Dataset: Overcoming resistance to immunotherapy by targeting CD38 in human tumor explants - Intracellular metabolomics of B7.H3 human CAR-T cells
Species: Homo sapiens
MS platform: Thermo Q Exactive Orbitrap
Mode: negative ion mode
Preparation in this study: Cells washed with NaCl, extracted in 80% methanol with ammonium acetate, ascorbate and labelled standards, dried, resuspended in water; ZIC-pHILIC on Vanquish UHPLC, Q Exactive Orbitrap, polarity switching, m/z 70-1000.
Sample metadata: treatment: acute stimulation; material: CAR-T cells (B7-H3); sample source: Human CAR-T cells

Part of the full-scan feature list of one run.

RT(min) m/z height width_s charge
7.68 283.057 2.7e5 21 -
7.68 364.947 2.7e5 13 -
7.68 303.984 2.5e5 12 -
7.68 388.000 2.5e5 14 -
7.68 187.072 2.4e5 13 -
7.68 434.110 2.0e5 13 -
7.70 304.980 9.5e5 12 -
7.70 305.032 8.0e5 13 -
7.70 328.047 5.3e5 9 -
7.70 429.078 4.4e5 10 1
7.70 249.042 2.7e5 13 -
7.70 345.082 2.4e5 15 -
7.70 420.144 2.0e5 28 -
7.70 320.043 2.0e5 12 -
7.72 278.068 1.2e6 9 1
7.72 170.045 6.5e5 19 -
7.72 302.051 5.9e5 17 -
7.72 248.077 4.1e5 56 -
7.72 277.072 2.7e5 9 -
7.72 370.868 2.1e5 8 -
7.72 253.001 2.1e5 9 -
7.72 310.901 2.1e5 10 -
7.72 135.045 1.9e5 20 -
7.72 322.058 1.9e5 13 -
7.72 287.969 1.6e5 13 -
7.74 215.067 1.0e6 16 1
7.74 164.056 6.2e5 13 -
7.74 143.072 5.4e5 22 -
7.74 91.022 3.3e5 73 -
7.74 404.046 2.3e5 13 -
7.74 323.042 1.8e5 12 -
7.76 304.047 9.9e5 10 -
7.76 189.004 6.6e5 45 -
7.76 206.030 6.1e5 23 -
7.76 405.078 5.5e5 10 -
7.76 209.030 3.6e5 47 -
7.76 291.083 3.0e5 24 -
7.76 303.052 2.8e5 13 -
7.76 254.034 2.0e5 13 -
7.76 460.090 1.8e5 14 -
7.76 474.086 1.6e5 14 -
7.78 127.999 3.3e5 44 -
7.78 336.898 2.6e5 64 -
7.78 122.975 2.3e5 39 -
7.78 229.046 2.1e5 19 -
7.78 313.003 2.0e5 35 -
7.80 231.062 6.9e5 30 1
7.80 439.089 5.8e5 16 -
7.80 235.045 5.1e5 17 -
7.80 181.014 2.2e5 49 -
7.80 125.900 1.8e5 20 -
7.82 364.052 5.9e5 24 -
7.82 387.056 3.6e5 29 -
7.82 477.100 1.7e5 16 -
7.84 294.082 3.9e5 19 -
7.84 390.981 3.2e5 54 -
7.84 222.098 3.0e5 13 -
7.84 135.945 2.2e5 46 -
7.84 194.905 2.1e5 28 -
7.84 370.990 1.8e5 27 -
7.84 293.013 1.8e5 28 -
7.84 438.092 1.8e5 17 -
7.84 226.035 1.7e5 32 -
7.84 382.080 1.7e5 23 -
7.86 162.040 5.7e5 39 -
7.86 425.057 3.4e5 14 -
7.86 127.040 2.7e5 17 -
7.86 216.051 2.4e5 46 -
7.86 204.051 1.7e5 23 -
7.86 651.052 1.7e5 15 -
7.87 382.062 1.2e6 25 1
7.87 229.035 5.5e5 17 -
7.87 571.074 4.3e5 15 -
7.87 213.051 4.2e5 20 -
7.87 572.078 3.3e5 16 -
7.87 293.068 2.9e5 16 -
7.87 427.035 2.4e5 22 -
7.87 414.981 2.4e5 13 -
7.87 351.140 1.9e5 12 -
7.87 191.989 1.6e5 32 -
7.89 317.051 9.7e5 19 1
7.89 468.103 9.4e5 15 -
7.89 322.077 5.3e5 17 -
7.89 573.074 5.2e5 14 1
7.89 245.042 3.6e5 16 -
7.89 390.048 3.0e5 31 1
7.91 364.000 8.4e5 23 1
7.91 144.030 4.9e5 30 -
7.91 365.072 2.4e5 19 -
7.93 294.009 5.7e5 27 -
7.93 377.072 4.9e5 20 -
7.95 200.104 1.0e6 17 1
7.95 257.030 7.8e5 19 1
7.95 262.056 3.3e5 23 -
7.95 157.014 3.0e5 16 -
7.95 290.051 2.6e5 20 -
7.95 87.020 2.5e5 12 -
7.97 371.986 6.3e5 27 -
7.97 487.002 4.1e5 23 1
7.97 378.084 3.2e5 13 -
7.97 405.031 3.0e5 12 -
7.97 170.985 2.3e5 9 -
7.97 441.977 2.0e5 17 -
7.97 275.998 1.9e5 27 -
7.97 294.054 1.6e5 24 -
7.99 126.998 4.1e5 14 -
7.99 294.070 2.4e5 16 -
7.99 126.997 1.9e5 14 -
8.01 100.985 9.6e5 78 -
8.01 361.005 6.9e5 14 1
8.01 283.029 3.3e5 15 -
8.01 379.068 3.2e5 21 -
8.01 305.000 3.1e5 25 -
8.01 370.099 2.5e5 13 -
8.01 80.965 2.2e5 71 -
8.01 228.098 2.0e5 22 -
8.01 242.961 1.8e5 79 -
8.01 463.131 1.7e5 14 -
8.03 363.020 1.1e6 16 1
8.03 234.061 4.1e5 20 -
8.03 616.086 3.8e5 22 -
8.03 417.010 2.7e5 20 -
8.03 485.112 1.9e5 19 -
8.05 151.996 1.1e6 29 -
8.05 123.056 1.0e6 10 -
8.05 211.072 2.2e5 22 -
8.07 409.025 1.3e6 23 -
8.07 88.004 9.7e5 20 -
8.07 164.056 5.3e5 14 -
8.07 171.001 3.6e5 12 -
8.07 170.987 2.3e5 13 -
8.07 364.069 1.9e5 14 -
8.07 332.051 1.8e5 25 -
8.09 183.077 1.3e6 17 1
8.09 218.030 6.2e5 36 -
8.09 131.018 5.7e5 28 -
8.09 171.041 4.4e5 14 -
8.09 319.067 4.2e5 17 -
8.09 126.999 3.1e5 9 -
8.09 93.034 2.8e5 66 -
8.09 230.066 2.0e5 57 -
8.09 415.051 1.8e5 10 -
8.09 419.034 1.8e5 23 -
8.11 243.050 9.2e5 17 1
8.11 273.024 2.5e5 37 -
8.11 416.014 1.8e5 22 -
8.13 389.073 4.6e5 20 1
8.13 408.028 3.2e5 21 -
8.13 243.061 3.1e5 14 -
8.13 410.027 2.0e5 23 -
8.15 331.047 1.3e6 25 -
8.15 232.924 8.0e5 57 -
8.15 319.078 6.4e5 29 -
8.15 320.062 5.0e5 15 1
8.15 350.077 3.1e5 9 -
8.15 273.061 2.8e5 20 -
8.15 386.034 2.5e5 14 -
8.15 370.868 1.8e5 17 -
8.15 354.960 1.7e5 12 -
8.16 351.073 1.3e6 9 1
8.16 313.019 7.0e5 21 1
8.16 290.087 3.1e5 13 -
8.16 458.041 2.1e5 8 -
8.16 250.986 1.9e5 13 -
8.16 204.998 1.8e5 14 -
8.18 336.074 1.2e6 9 1
8.18 440.963 5.3e5 12 -
8.18 361.989 4.0e5 12 -
8.18 335.077 3.2e5 13 -
8.18 375.056 2.9e5 14 -
8.18 419.094 1.8e5 13 -
8.20 361.057 4.7e5 13 -
8.20 343.979 4.1e5 13 -
8.20 422.952 3.4e5 10 -
8.20 380.063 3.3e5 12 -
8.20 518.940 3.1e5 10 -
8.20 407.082 1.9e5 13 -
8.20 204.014 1.7e5 14 -
8.22 142.998 1.4e6 15 -
8.22 128.983 1.1e6 25 -
8.22 116.983 5.9e5 28 -
8.22 376.049 4.9e5 10 -
8.22 175.013 2.4e5 17 -
8.22 164.038 2.2e5 9 -
8.22 336.989 2.1e5 9 -
8.22 374.053 1.9e5 10 -
8.22 348.037 1.7e5 13 -
8.24 355.051 1.1e6 12 1
8.24 170.052 6.4e5 10 -
8.24 359.022 4.6e5 9 -
8.24 378.048 2.1e5 14 -
8.26 344.030 7.0e5 9 -
8.26 362.041 5.8e5 12 -
8.26 381.047 5.3e5 13 -
8.26 372.072 5.1e5 6 -
8.26 477.068 4.8e5 12 -
8.26 163.015 3.9e5 21 -
8.26 433.078 2.6e5 12 -
8.26 309.045 2.2e5 8 -
8.26 321.027 2.1e5 12 -
